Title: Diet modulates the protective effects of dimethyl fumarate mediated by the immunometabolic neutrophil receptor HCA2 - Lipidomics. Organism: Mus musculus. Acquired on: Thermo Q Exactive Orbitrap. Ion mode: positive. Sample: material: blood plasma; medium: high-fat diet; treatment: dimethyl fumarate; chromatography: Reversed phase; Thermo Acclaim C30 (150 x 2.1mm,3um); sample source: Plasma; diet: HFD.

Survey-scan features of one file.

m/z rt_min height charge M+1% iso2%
820.620 12.75 8.3e6 1 57 -
794.603 12.75 7.6e6 1 50 -
575.504 12.75 5.8e6 1 37 -
610.541 12.75 4.7e6 1 44 -
852.570 12.75 4.5e6 1 55 14
804.627 12.75 2.2e6 1 52 15
1524.192 12.75 1.3e6 1 84 -
639.571 12.75 1.2e6 1 40 -
780.590 12.75 9.5e5 - - -
1546.174 12.75 8.6e5 - - -
801.559 12.75 5.4e5 - - -
1155.728 12.75 4.8e5 - - -
866.588 12.75 3.3e5 - - -
728.559 12.80 7.4e6 1 33 -
1403.105 12.80 6.8e6 1 92 39
716.596 12.80 2.9e6 1 41 14
960.707 12.80 1.6e6 1 54 -
842.603 12.80 1.4e6 1 59 -
797.588 12.80 1.3e6 - - -
1400.144 12.80 5.1e5 1 81 -
1550.209 12.85 7.8e6 1 103 53
1572.191 12.85 6.8e6 1 84 47
788.557 12.85 4.7e6 1 69 -
613.555 12.85 3.8e6 1 49 -
1542.184 12.85 3.5e6 1 109 54
1516.166 12.85 1.8e6 1 93 48
872.614 12.85 1.8e6 1 44 -
619.529 12.85 1.7e6 - - -
1191.392 12.85 1.7e6 2 162 -
1560.229 12.85 1.7e6 1 75 -
966.696 12.85 1.4e6 - - -
776.555 12.85 1.3e6 - - -
796.584 12.85 1.3e6 - - -
1582.211 12.85 1.3e6 1 83 94
1565.159 12.85 1.3e6 - - -
751.525 12.85 1.3e6 1 43 -
1569.233 12.85 8.5e5 1 104 -
1620.186 12.85 8.3e5 - - -
2245.491 12.85 8.3e5 - - -
847.666 12.85 8.1e5 - - -
1648.217 12.85 7.8e5 1 81 -
337.273 12.85 7.7e5 - - -
1225.894 12.85 7.2e5 - - -
1641.181 12.85 7.1e5 - - -
339.289 12.85 6.7e5 - - -
1608.229 12.85 5.9e5 - - -
1550.539 12.85 4.2e5 - - -
1204.403 12.91 7.0e6 2 109 -
826.571 12.91 4.4e6 1 50 14
1666.195 12.91 3.9e6 1 86 45
1598.711 12.91 3.6e6 1 67 -
811.100 12.91 2.6e6 - - -
1609.734 12.91 2.5e6 2 159 -
1621.765 12.91 2.0e6 - - -
1452.173 12.91 2.0e6 1 88 -
1238.399 12.91 1.8e6 2 146 -
1588.231 12.91 1.5e6 - - -
1595.245 12.91 1.4e6 1 78 -
1193.411 12.91 1.3e6 2 136 -
1638.234 12.91 1.3e6 1 96 -
1585.699 12.91 1.3e6 - - -
1597.200 12.91 1.2e6 - - -
1625.221 12.91 1.2e6 1 114 85
1632.207 12.91 1.1e6 - - -
810.677 12.91 7.9e5 - - -
874.671 12.91 7.0e5 1 58 -
1661.210 12.91 6.4e5 - - -
1651.230 12.91 5.9e5 - - -
1202.921 12.91 5.7e5 - - -
1600.290 12.97 6.8e6 - - -
826.631 12.97 5.4e6 1 54 15
1215.931 12.97 4.0e6 2 161 -
990.704 12.97 1.9e6 1 72 43
1689.246 12.97 1.8e6 1 121 63
1249.925 12.97 1.7e6 2 153 -
822.124 12.97 1.7e6 1 51 -
1227.457 12.97 1.6e6 2 177 -
1644.219 12.97 1.6e6 1 55 -
1644.733 12.97 1.5e6 - - -
799.607 12.97 1.5e6 2 106 -
2386.815 12.97 9.7e5 - - -
1283.916 12.97 8.4e5 2 150 -
1272.892 12.97 8.1e5 1 56 -
1245.411 12.97 6.7e5 2 102 -
901.638 13.02 4.1e6 1 55 21
742.611 13.02 2.3e6 1 40 -
1644.325 13.02 1.4e6 1 101 87
892.603 13.02 1.3e6 1 55 -
1261.954 13.02 1.1e6 2 129 -
849.618 13.02 1.0e6 - - -
1318.410 13.02 7.8e5 - - -
946.574 13.07 2.4e6 1 50 -
895.577 13.07 1.5e6 1 49 -
868.555 13.07 1.1e6 1 67 50
1014.562 13.07 1.0e6 1 63 -
969.626 13.07 8.2e5 1 75 -
1037.611 13.07 6.9e5 - - -
1082.548 13.07 5.7e5 - - -
1773.318 13.07 5.5e5 - - -
960.594 13.07 4.8e5 1 75 -
